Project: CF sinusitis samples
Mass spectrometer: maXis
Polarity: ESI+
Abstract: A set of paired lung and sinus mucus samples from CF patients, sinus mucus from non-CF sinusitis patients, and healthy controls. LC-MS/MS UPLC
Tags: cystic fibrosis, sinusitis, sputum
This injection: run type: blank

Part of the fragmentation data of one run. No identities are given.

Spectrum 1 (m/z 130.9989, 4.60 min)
116.9276 100
118.0536 36
125.2637 4

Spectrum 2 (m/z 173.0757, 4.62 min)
97.9572 63
106.9618 45
116.9275 100
118.0644 54
122.0900 51
128.0162 50
129.0676 59
133.9791 60
138.9468 72
141.9542 54
150.0185 72
152.9554 51
156.9581 45
164.9595 58

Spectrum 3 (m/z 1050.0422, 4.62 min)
86.0424 11
129.0497 100
130.0598 13
473.0075 13
555.6721 11
825.7873 10
875.1729 10
876.5629 8
885.2457 11
925.1147 14
943.9656 16
956.4095 12
1005.9777 9
1009.9836 13

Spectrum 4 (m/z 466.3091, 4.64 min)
107.0844 30
145.0961 40
158.0801 27
209.1267 27
210.1303 26
213.1565 27
263.1785 23
309.2510 29
319.2373 37
320.2435 29
337.2491 73
358.2291 26
370.8719 24
412.2781 100

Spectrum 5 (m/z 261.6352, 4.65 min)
139.0104 36
149.0061 39
187.1210 42
200.9215 100
217.9888 36
218.9345 51
219.9402 40
221.9278 38
225.9466 40
229.9126 39
231.1394 48
236.9437 51
237.9451 47
244.1244 39

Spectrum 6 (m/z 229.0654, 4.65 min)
95.0811 37
105.9433 35
123.9486 45
128.9620 38
140.9554 36
147.9101 40
151.0391 40
156.9587 37
160.8926 54
170.9871 37
174.9261 56
194.9090 100
196.8906 35
212.9182 40

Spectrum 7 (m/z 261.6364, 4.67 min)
100.9901 34
134.9784 38
148.0384 38
170.8856 35
187.9468 42
194.9129 34
200.9220 100
211.9459 36
212.9205 34
212.9457 46
214.9160 36
218.9314 63
227.9493 36
236.9451 70

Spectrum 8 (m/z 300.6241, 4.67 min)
107.0812 80
137.0665 88
164.9416 79
172.9968 86
213.1326 82
221.9646 84
230.1480 96
234.9217 82
235.1218 87
238.8577 100
239.9292 95
248.1553 84
257.1738 93
266.8537 82

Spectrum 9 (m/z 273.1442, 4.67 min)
91.0533 66
117.0653 77
117.9584 68
117.9987 77
122.1054 73
139.0104 70
159.1128 100
178.9578 69
179.0324 70
187.0938 72
223.1433 70
225.0948 68
235.1293 70
244.1306 79

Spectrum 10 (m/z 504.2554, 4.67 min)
214.0109 19
243.8975 21
310.8922 27
328.9772 23
344.8186 22
352.8733 20
380.8279 19
381.3405 20
403.4544 23
414.8505 19
417.0341 19
418.8365 20
433.1591 25
504.2552 100

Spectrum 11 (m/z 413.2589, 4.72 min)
165.1256 56
189.0184 54
254.9033 100
263.9035 51
279.1311 49
291.9362 67
295.3704 52
318.8696 55
334.2066 65
335.3682 52
339.0263 52
343.1797 52
368.8756 77
370.8622 82

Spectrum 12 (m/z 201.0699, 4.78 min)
101.9463 12
102.9515 13
116.9288 17
119.0156 12
120.9491 20
122.9458 100
124.9454 13
138.9622 13
140.9554 36
141.9525 16
158.9666 27
160.9664 48
176.9753 34
177.9688 12

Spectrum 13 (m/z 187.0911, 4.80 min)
97.9926 56
100.9540 62
114.9240 53
122.9447 50
125.9753 71
135.9327 53
135.9559 63
138.9987 54
140.9648 65
158.9798 59
160.0556 50
161.9652 62
166.0450 56
174.9734 100

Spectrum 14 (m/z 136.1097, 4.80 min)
97.9552 50
103.0525 30
106.0635 58
118.9396 43
120.0789 100
120.1298 10
120.9558 11
121.0852 59
124.9677 13
136.1068 36

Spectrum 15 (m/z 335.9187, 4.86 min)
123.9996 28
185.9902 32
209.0297 29
234.8912 32
240.0217 36
247.8669 31
250.0430 35
268.9776 38
272.9036 38
276.8837 100
290.8932 34
294.8940 63
311.3801 31
334.1556 31

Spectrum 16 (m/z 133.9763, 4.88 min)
88.9501 42
97.9569 57
97.9986 39
106.9577 46
107.0853 53
108.0741 40
110.9732 48
113.9615 35
115.9663 52
116.9280 76
118.0601 41
121.0856 100
124.9677 49
133.9768 39

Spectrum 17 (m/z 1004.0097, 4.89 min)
107.9603 26
185.1633 23
273.1519 21
428.1824 30
603.9860 19
668.6658 38
751.7111 27
754.1794 27
791.6899 19
857.6869 20
901.6639 27
943.9841 100
945.1000 22
945.8588 22

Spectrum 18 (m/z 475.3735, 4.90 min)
133.0467 22
149.0410 46
150.0401 21
207.0634 100
208.0632 34
209.0613 13
223.0600 83
224.0582 24
225.0724 31
226.0932 13
241.0712 13
386.8321 13
395.3448 13
473.3104 16

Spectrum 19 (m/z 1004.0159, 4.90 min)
220.1006 20
487.1220 20
619.2977 11
689.8376 13
764.1647 20
816.6793 13
893.9893 10
926.7194 10
943.9768 100
944.9694 17
945.7731 10
945.9567 15
946.0057 11
968.4240 10

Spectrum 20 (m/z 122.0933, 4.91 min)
106.0613 100
107.0729 44

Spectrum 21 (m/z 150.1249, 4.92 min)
106.0621 5
120.0781 21
134.0940 37
135.1013 100
136.1051 7
136.9393 3
139.0597 3
150.1243 13

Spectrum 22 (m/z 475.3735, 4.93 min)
133.0469 23
149.0434 37
150.0443 18
181.1208 10
207.0644 90
208.0705 16
209.0639 13
223.0585 100
224.0621 24
225.0746 26
226.0769 9
264.9099 9
296.9836 9
332.8836 10

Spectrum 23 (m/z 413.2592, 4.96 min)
153.9019 56
256.8675 53
284.3354 60
300.8510 54
302.8703 63
308.9197 66
334.8597 100
347.3287 51
350.9395 57
352.8709 82
369.3957 56
370.8646 49
386.8438 52
401.3625 55

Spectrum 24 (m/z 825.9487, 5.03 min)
124.0793 33
204.0930 40
217.1345 24
239.1223 32
363.3731 30
384.2257 32
436.7202 30
457.1539 41
578.7775 26
609.8055 30
668.7429 26
699.6415 27
821.9968 25
825.9559 100

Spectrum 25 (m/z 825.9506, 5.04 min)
110.0652 45
157.0959 38
229.1136 38
233.1437 52
369.2121 44
445.1869 50
583.2772 38
591.7284 37
592.3046 42
593.7828 68
607.3508 41
650.2271 40
717.2007 37
825.9608 100

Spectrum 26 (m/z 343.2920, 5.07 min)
153.9464 26
183.1719 37
233.0616 25
238.9438 25
240.2265 100
241.2342 48
246.8653 24
246.9372 26
254.9128 29
266.1682 25
272.8757 34
294.9020 29
295.1823 25
297.1208 25

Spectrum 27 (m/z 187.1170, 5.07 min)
108.9385 53
116.9340 54
131.0741 50
134.9414 100
135.9745 53
137.0970 44
140.9601 51
143.9931 48
145.0019 54
149.1155 53
156.9762 49
157.0983 46
159.1153 52
182.0299 50

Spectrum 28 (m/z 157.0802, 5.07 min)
97.9547 74
106.9612 100
107.9603 39
107.9892 30
108.9572 33
116.9289 31
120.9383 41
122.9315 16
130.9465 35
133.9760 34
134.9414 12
138.9507 28
140.9459 22
142.9852 23

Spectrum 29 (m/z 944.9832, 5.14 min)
110.0652 51
151.0318 48
390.0130 57
405.2432 64
424.2382 50
617.7139 66
618.6936 42
638.2404 42
715.0279 69
724.7621 44
783.1512 48
788.0543 46
814.4614 43
944.9887 100

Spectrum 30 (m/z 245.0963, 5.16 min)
113.9638 44
132.9583 50
134.9391 100
136.9393 50
137.9495 50
146.9291 62
147.0232 49
180.9066 50
200.9465 57
202.9375 47
212.9089 47
219.8940 62
230.9287 50
239.9354 50
